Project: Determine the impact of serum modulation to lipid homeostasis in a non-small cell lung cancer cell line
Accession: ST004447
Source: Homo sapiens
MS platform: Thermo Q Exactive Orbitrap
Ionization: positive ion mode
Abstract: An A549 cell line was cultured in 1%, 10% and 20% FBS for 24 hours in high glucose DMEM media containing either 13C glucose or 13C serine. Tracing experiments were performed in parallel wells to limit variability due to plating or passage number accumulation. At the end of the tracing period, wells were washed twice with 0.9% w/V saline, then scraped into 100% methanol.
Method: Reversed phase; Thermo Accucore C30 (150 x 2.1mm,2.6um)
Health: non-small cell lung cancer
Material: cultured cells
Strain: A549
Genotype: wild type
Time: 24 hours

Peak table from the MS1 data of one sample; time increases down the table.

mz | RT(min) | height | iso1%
336.325 | 9.76 | 1.1e5 | -
354.336 | 9.82 | 1.3e5 | -
496.420 | 9.87 | 1.1e5 | -
452.394 | 9.89 | 1.2e5 | -
408.368 | 10.08 | 1.2e5 | -
311.294 | 10.22 | 1.2e5 | -
364.342 | 10.32 | 1.1e5 | -
320.315 | 10.50 | 1.3e5 | -
628.194 | 10.74 | 2.3e5 | 54
209.153 | 10.95 | 1.2e5 | -
244.190 | 10.97 | 2.0e5 | 15
228.196 | 10.97 | 1.9e5 | -
226.180 | 10.97 | 1.8e5 | -
424.282 | 10.97 | 1.2e5 | -
508.376 | 10.97 | 1.2e5 | -
431.384 | 10.98 | 3.2e5 | 24
408.308 | 11.00 | 3.3e5 | 24
473.281 | 11.09 | 1.1e5 | -
554.462 | 11.46 | 1.2e5 | -
510.436 | 11.55 | 1.2e5 | -
340.393 | 11.57 | 2.7e5 | 24
358.277 | 11.67 | 1.4e5 | -
284.294 | 11.77 | 9.2e5 | 18
466.410 | 11.77 | 1.1e5 | -
298.310 | 11.78 | 1.7e5 | -
501.371 | 11.81 | 4.1e5 | 26
431.384 | 11.81 | 3.1e5 | 24
226.180 | 11.81 | 1.1e5 | -
408.308 | 11.82 | 3.2e5 | -
228.196 | 11.83 | 3.9e5 | 13
244.190 | 11.84 | 3.6e5 | -
386.326 | 11.87 | 1.4e5 | 23
424.282 | 11.87 | 1.2e5 | 25
523.300 | 11.92 | 2.4e5 | -
524.302 | 11.98 | 1.2e5 | 22
297.278 | 12.17 | 1.7e5 | 20
395.388 | 12.32 | 3.2e5 | 27
412.415 | 12.37 | 1.7e5 | -
295.299 | 12.44 | 1.7e5 | 23
284.294 | 12.54 | 1.8e5 | 18
629.195 | 12.56 | 3.9e5 | -
393.297 | 12.57 | 1.3e5 | -
298.310 | 12.60 | 1.2e5 | 20
630.192 | 12.64 | 2.5e5 | -
628.194 | 12.69 | 8.5e5 | -
447.380 | 12.69 | 1.1e5 | 28
310.310 | 12.70 | 1.6e5 | 21
554.176 | 12.92 | 5.2e5 | 40
826.618 | 12.92 | 2.3e5 | 56
445.120 | 12.92 | 1.9e5 | -
547.360 | 12.92 | 1.5e5 | -
819.516 | 12.93 | 9.6e5 | 48
454.292 | 12.93 | 6.7e5 | 31
279.158 | 12.93 | 4.3e5 | 16
422.326 | 12.93 | 1.9e5 | -
465.430 | 12.93 | 1.5e5 | -
415.272 | 12.97 | 4.2e5 | 9
482.456 | 12.97 | 1.4e5 | -
371.101 | 12.98 | 6.7e5 | -
298.310 | 13.07 | 3.4e5 | 19
704.211 | 13.14 | 1.6e5 | -
341.305 | 13.14 | 1.3e5 | -
371.315 | 13.16 | 5.4e5 | -
311.294 | 13.16 | 3.1e5 | -
388.342 | 13.17 | 3.3e5 | -
393.297 | 13.18 | 3.5e5 | -
336.326 | 13.22 | 1.7e5 | -
381.297 | 13.25 | 1.8e5 | -
369.351 | 13.27 | 1.2e5 | 38
312.326 | 13.28 | 3.6e5 | -
401.341 | 13.58 | 1.7e5 | 29
538.145 | 13.61 | 1.9e5 | -
313.321 | 13.64 | 3.0e5 | 17
312.326 | 13.66 | 1.8e5 | 17
540.498 | 13.80 | 1.2e5 | 39
549.416 | 13.83 | 1.5e5 | 58
406.389 | 13.99 | 1.5e5 | 24
389.362 | 14.00 | 1.7e5 | 24
441.334 | 14.01 | 1.9e5 | -
749.543 | 14.06 | 1.6e5 | 43
342.336 | 14.07 | 1.2e5 | -
417.228 | 14.14 | 5.1e5 | -
494.361 | 14.16 | 1.5e5 | 30
407.349 | 14.17 | 1.2e5 | -
435.419 | 14.28 | 1.3e5 | -
334.307 | 14.35 | 3.8e5 | 19
299.313 | 14.35 | 2.6e5 | -
357.383 | 14.36 | 2.9e5 | 22
623.644 | 14.36 | 2.0e5 | 46
596.222 | 14.36 | 1.5e5 | -
749.543 | 14.39 | 3.4e5 | 42
510.488 | 14.39 | 1.2e5 | -
459.416 | 14.40 | 1.2e5 | 30
772.612 | 14.40 | 1.2e5 | 47
437.435 | 14.41 | 4.7e5 | 30
454.461 | 14.41 | 3.2e5 | 30
652.491 | 14.49 | 2.0e5 | -
728.587 | 14.51 | 1.5e5 | 38
464.431 | 14.52 | 7.8e5 | 19
447.404 | 14.53 | 3.4e5 | 25
684.561 | 14.62 | 1.3e5 | -
489.427 | 14.63 | 1.8e5 | -
752.522 | 14.63 | 1.6e5 | 46
484.472 | 14.64 | 2.1e5 | 32
524.504 | 14.67 | 1.9e5 | -
507.477 | 14.71 | 1.4e5 | 41
640.536 | 14.72 | 1.3e5 | 46
329.157 | 14.75 | 1.7e5 | -
248.059 | 14.75 | 1.3e5 | -
678.506 | 14.77 | 5.5e5 | 37
612.163 | 14.77 | 5.4e5 | 41
640.412 | 14.77 | 2.0e5 | 39
552.196 | 14.77 | 1.3e5 | 39
623.386 | 14.78 | 3.1e5 | 38
779.230 | 14.80 | 3.3e5 | -
776.296 | 14.83 | 9.0e5 | 28
758.286 | 14.83 | 7.1e5 | 29
322.077 | 14.83 | 1.7e5 | -
793.322 | 14.84 | 2.3e5 | 38
798.278 | 14.85 | 4.3e5 | 29
675.676 | 14.86 | 9.3e5 | 43
778.230 | 14.86 | 7.1e5 | -
321.315 | 14.86 | 5.1e5 | 19
780.229 | 14.86 | 1.3e5 | -
596.509 | 14.86 | 1.3e5 | 36
303.304 | 14.86 | 1.2e5 | -
355.368 | 14.87 | 8.5e5 | 20
791.307 | 14.87 | 4.3e5 | 31
697.657 | 14.87 | 2.9e5 | 47
383.399 | 14.89 | 4.8e5 | -
796.262 | 14.89 | 4.2e5 | 30
376.297 | 14.89 | 2.0e5 | -
819.338 | 14.89 | 1.4e5 | -
728.522 | 14.93 | 6.1e5 | 40
731.532 | 14.94 | 1.3e5 | -
523.476 | 14.95 | 2.3e5 | 17
552.484 | 14.98 | 1.2e5 | 35
522.473 | 15.00 | 8.2e5 | -
730.528 | 15.00 | 1.6e5 | -
488.394 | 15.01 | 3.1e5 | 24
385.273 | 15.07 | 3.7e5 | 25
895.519 | 15.07 | 2.2e5 | 48
388.283 | 15.07 | 2.0e5 | 25
420.318 | 15.07 | 1.6e5 | -
673.527 | 15.07 | 1.5e5 | 44
890.564 | 15.08 | 1.1e6 | 42
889.499 | 15.09 | 3.6e5 | 54
911.481 | 15.09 | 1.9e5 | 65
508.457 | 15.11 | 1.2e5 | -
704.522 | 15.14 | 2.4e5 | 48
419.315 | 15.15 | 5.7e5 | -
647.422 | 15.15 | 2.9e5 | 46
441.297 | 15.15 | 2.7e5 | -
433.331 | 15.16 | 1.9e5 | 28
417.729 | 15.18 | 1.6e5 | -
682.459 | 15.27 | 1.7e5 | 47
580.514 | 15.33 | 6.7e5 | 29
791.307 | 15.35 | 2.5e5 | -
582.545 | 15.36 | 1.5e5 | 43
886.559 | 15.40 | 1.7e5 | 60
692.522 | 15.47 | 1.4e5 | 41
774.281 | 15.51 | 3.7e5 | -
791.307 | 15.51 | 2.9e5 | 28
670.242 | 15.51 | 1.8e5 | 54
649.401 | 15.62 | 2.8e5 | 43
666.427 | 15.62 | 2.6e5 | 49
638.556 | 15.65 | 3.5e5 | 35
779.590 | 15.65 | 2.3e5 | 44
791.630 | 15.67 | 1.5e5 | 55
789.624 | 15.67 | 1.2e5 | 71
739.506 | 15.68 | 1.2e5 | 50
776.579 | 15.68 | 1.1e5 | 60
463.378 | 15.68 | 1.1e5 | 40
696.475 | 15.69 | 9.5e5 | 44
791.307 | 15.71 | 4.0e5 | 28
724.506 | 15.71 | 1.8e5 | 44
796.263 | 15.71 | 1.1e5 | 34
687.182 | 15.72 | 3.1e5 | -
774.281 | 15.72 | 1.9e5 | 35
688.179 | 15.75 | 2.1e5 | -
758.285 | 15.76 | 1.5e5 | 30
876.289 | 15.76 | 1.4e5 | 44
793.323 | 15.76 | 1.3e5 | 38
686.182 | 15.77 | 6.2e5 | -
886.559 | 15.77 | 2.1e5 | 66
892.578 | 15.77 | 1.1e5 | 47
701.430 | 15.79 | 2.6e5 | 44
874.274 | 15.80 | 2.7e5 | 34
626.215 | 15.80 | 1.7e5 | -
649.401 | 15.84 | 3.7e5 | 45
477.466 | 15.85 | 1.3e5 | 36
537.313 | 15.88 | 1.3e5 | 41
696.598 | 15.92 | 1.5e5 | 40
283.069 | 15.94 | 2.2e5 | -
479.482 | 15.95 | 4.1e5 | 35
501.463 | 15.95 | 1.2e5 | 31
496.508 | 15.96 | 4.2e5 | 35
823.297 | 15.97 | 2.7e5 | 25
683.532 | 15.98 | 6.9e5 | 47
791.307 | 15.98 | 6.3e5 | 33
